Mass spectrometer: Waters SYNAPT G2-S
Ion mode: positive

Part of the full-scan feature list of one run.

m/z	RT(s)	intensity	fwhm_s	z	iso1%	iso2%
280.189	1119	4.1e2	37	-	-	-
424.362	1119	2.8e2	28	-	-	-
343.294	1124	7.3e2	73	-	-	-
284.026	1124	6.3e2	110	-	-	-
835.745	1124	6.0e2	65	-	-	-
846.746	1124	5.7e2	52	-	-	-
170.165	1124	5.4e2	65	-	-	-
184.181	1124	5.1e2	80	-	-	-
175.133	1124	5.0e2	272	-	-	-
788.607	1124	5.0e2	28	-	-	-
696.439	1124	4.7e2	28	-	-	-
631.110	1124	4.4e2	77	-	-	-
753.235	1124	3.9e2	69	-	-	-
401.239	1124	3.4e2	65	-	-	-
179.119	1124	3.0e2	53	-	-	-
354.285	1127	7.9e2	85	-	-	-
380.294	1127	7.9e2	85	-	-	-
369.387	1127	7.9e2	60	-	-	-
236.202	1127	4.8e2	70	-	-	-
223.180	1127	4.7e2	20	-	-	-
821.738	1127	4.5e2	37	-	-	-
292.190	1127	4.3e2	122	-	-	-
237.157	1127	4.0e2	28	-	-	-
834.736	1127	4.0e2	45	-	-	-
369.428	1127	3.7e2	93	-	-	-
320.717	1127	3.6e2	37	-	-	-
828.254	1127	3.1e2	48	-	-	-
833.731	1127	2.9e2	32	-	-	-
251.177	1127	2.9e2	32	-	-	-
848.762	1132	1.0e3	65	-	-	-
327.381	1132	6.1e2	126	-	-	-
504.106	1132	5.4e2	113	-	-	-
690.194	1132	5.3e2	77	-	-	-
292.188	1132	5.2e2	45	-	-	-
173.077	1132	4.1e2	85	-	-	-
271.152	1132	3.9e2	162	-	-	-
298.046	1132	3.4e2	32	-	-	-
252.195	1132	3.3e2	40	-	-	-
431.088	1132	3.0e2	57	-	-	-
327.078	1135	1.0e3	85	-	-	-
808.727	1135	5.5e2	65	-	-	-
577.519	1135	5.4e2	50	-	-	-
782.148	1135	5.0e2	114	-	-	-
831.678	1135	4.3e2	69	-	-	-
523.601	1135	3.8e2	25	-	-	-
241.236	1135	3.6e2	20	-	-	-
750.530	1135	3.5e2	33	-	-	-
214.253	1140	1.4e3	264	-	-	-
250.190	1140	6.4e2	170	-	-	-
476.304	1140	6.0e2	90	-	-	-
489.056	1140	5.9e2	65	-	-	-
658.510	1140	3.5e2	20	-	-	-
357.211	1140	2.4e2	20	-	-	-
182.190	1144	9.2e2	162	-	-	-
153.139	1144	6.0e2	134	-	-	-
207.186	1144	5.7e2	174	-	-	-
211.180	1144	5.4e2	106	-	-	-
118.065	1144	5.3e2	77	-	-	-
694.181	1144	5.2e2	69	-	-	-
262.180	1144	4.1e2	24	-	-	-
391.340	1144	3.0e2	72	-	-	-
600.467	1147	5.9e2	85	-	-	-
164.107	1147	5.2e2	28	-	-	-
540.443	1147	5.1e2	182	-	-	-
808.741	1147	4.7e2	68	-	-	-
193.170	1147	4.4e2	162	-	-	-
459.277	1147	3.8e2	57	-	-	-
101.060	1147	3.5e2	80	-	-	-
198.990	1152	5.6e2	163	-	-	-
268.980	1152	4.8e2	45	-	-	-
601.515	1152	3.9e2	37	-	-	-
165.139	1152	3.1e2	146	-	-	-
632.119	1152	2.4e2	33	-	-	-
162.092	1155	4.3e2	235	-	-	-
611.358	1155	4.2e2	77	-	-	-
381.109	1155	2.9e2	60	-	-	-
786.598	1160	7.2e2	174	-	-	-
809.742	1160	4.9e2	89	-	-	-
320.293	1160	4.4e2	37	-	-	-
427.389	1160	3.8e2	44	-	-	-
780.149	1164	1.4e3	65	-	-	-
369.383	1164	9.6e2	249	-	-	-
728.225	1164	8.4e2	118	-	-	-
218.108	1164	6.1e2	154	-	-	-
652.408	1164	5.4e2	135	-	-	-
512.408	1164	4.2e2	20	-	-	-
526.432	1164	3.7e2	37	-	-	-
223.180	1164	3.3e2	17	-	-	-
782.706	1164	2.8e2	24	-	-	-
461.198	1164	2.7e2	32	-	-	-
178.123	1169	6.5e2	162	-	-	-
684.559	1169	4.5e2	37	-	-	-
441.321	1169	3.9e2	68	-	-	-
792.687	1169	3.8e2	20	-	-	-
424.361	1169	3.7e2	44	-	-	-
137.096	1169	3.5e2	68	-	-	-
319.283	1169	3.3e2	45	-	-	-
732.546	1169	3.1e2	25	-	-	-
703.509	1169	2.3e2	33	-	-	-
239.148	1172	6.8e2	108	-	-	-
822.737	1172	5.0e2	69	-	-	-
523.470	1172	4.3e2	57	-	-	-
270.315	1172	4.2e2	77	-	-	-
837.246	1176	6.8e2	45	-	-	-
796.736	1176	4.9e2	85	-	-	-
838.779	1176	4.5e2	44	-	-	-
708.136	1176	3.7e2	20	-	-	-
760.576	1176	3.6e2	40	-	-	-
702.531	1176	2.8e2	32	-	-	-
210.155	1180	6.5e2	28	-	-	-
297.216	1180	5.5e2	73	-	-	-
783.141	1180	4.5e2	80	-	-	-
590.423	1180	3.3e2	20	-	-	-
320.716	1180	3.3e2	52	-	-	-
537.484	1180	2.5e2	28	-	-	-
495.263	1180	2.5e2	28	-	-	-
752.226	1184	1.1e3	53	-	-	-
810.742	1184	5.2e2	65	-	-	-
191.056	1184	4.7e2	41	-	-	-
608.386	1184	4.4e2	85	-	-	-
267.997	1184	4.4e2	40	-	-	-
439.199	1184	4.3e2	53	-	-	-
149.097	1184	4.0e2	57	-	-	-
388.253	1184	4.0e2	45	-	-	-
327.378	1184	3.8e2	60	-	-	-
546.396	1184	3.7e2	35	-	-	-
786.607	1184	3.7e2	48	-	-	-
328.082	1184	3.4e2	21	-	-	-
438.346	1184	2.5e2	28	-	-	-
517.348	1184	2.4e2	25	-	-	-
376.357	1189	5.1e2	102	-	-	-
825.762	1189	3.1e2	32	-	-	-
629.307	1189	2.9e2	41	-	-	-
123.056	1189	2.7e2	57	-	-	-
279.206	1189	2.7e2	53	-	-	-
409.273	1189	2.4e2	48	-	-	-
680.476	1189	2.3e2	40	-	-	-
280.096	1192	7.0e2	105	-	-	-
175.134	1192	4.6e2	37	-	-	-
658.509	1192	3.8e2	28	-	-	-
828.260	1192	3.7e2	60	-	-	-
226.145	1192	3.5e2	32	-	-	-
400.251	1192	3.1e2	32	-	-	-
410.186	1192	3.0e2	57	-	-	-
584.470	1192	2.6e2	72	-	-	-
831.679	1192	2.5e2	32	-	-	-
407.333	1197	5.1e2	65	-	-	-
821.732	1197	4.1e2	118	-	-	-
672.524	1197	3.7e2	81	-	-	-
780.703	1197	3.6e2	60	-	-	-
335.122	1197	3.5e2	32	-	-	-
502.374	1197	3.4e2	52	-	-	-
188.128	1197	3.4e2	68	-	-	-
381.249	1197	2.6e2	57	-	-	-
184.182	1197	2.0e2	28	-	-	-
193.145	1200	7.5e2	65	-	-	-
280.190	1200	5.0e2	118	-	-	-
327.965	1200	4.6e2	48	-	-	-
181.158	1200	3.3e2	73	-	-	-
792.666	1200	3.2e2	44	-	-	-
379.192	1200	2.8e2	57	-	-	-
129.102	1204	6.0e2	53	-	-	-
836.766	1204	4.5e2	37	-	-	-
343.295	1209	5.3e2	108	-	-	-
277.189	1209	3.3e2	45	-	-	-
184.170	1209	3.3e2	28	-	-	-
570.599	1209	3.2e2	52	-	-	-
621.386	1209	3.1e2	65	-	-	-
605.393	1209	3.1e2	45	-	-	-
253.144	1209	2.8e2	45	-	-	-
210.176	1212	4.9e2	25	-	-	-
740.461	1212	3.9e2	105	-	-	-
834.760	1212	3.2e2	37	-	-	-
274.169	1212	2.9e2	21	-	-	-
707.133	1217	8.4e2	25	-	-	-
252.170	1217	5.6e2	57	-	-	-
782.152	1217	4.6e2	97	-	-	-
445.292	1217	4.3e2	61	-	-	-
709.129	1217	3.7e2	25	-	-	-
123.056	1217	3.3e2	20	-	-	-
335.168	1217	3.0e2	45	-	-	-
154.122	1217	2.3e2	44	-	-	-
174.090	1220	6.3e2	304	-	-	-
824.770	1220	5.6e2	40	-	-	-
170.130	1220	5.5e2	57	-	-	-
631.112	1220	5.3e2	130	-	-	-
369.426	1220	4.9e2	15	-	-	-
415.250	1220	4.6e2	32	-	-	-
268.299	1220	4.4e2	161	-	-	-
577.519	1220	4.3e2	57	-	-	-
497.239	1220	4.2e2	28	-	-	-
551.500	1220	3.7e2	53	-	-	-
838.239	1220	3.6e2	23	-	-	-
451.360	1220	3.1e2	28	-	-	-
221.081	1220	2.9e2	32	-	-	-
104.107	1225	4.0e2	128	-	-	-
614.481	1225	3.8e2	32	-	-	-
611.351	1225	3.5e2	28	-	-	-
804.243	1229	1.3e3	28	-	-	-
395.166	1229	5.7e2	133	-	-	-
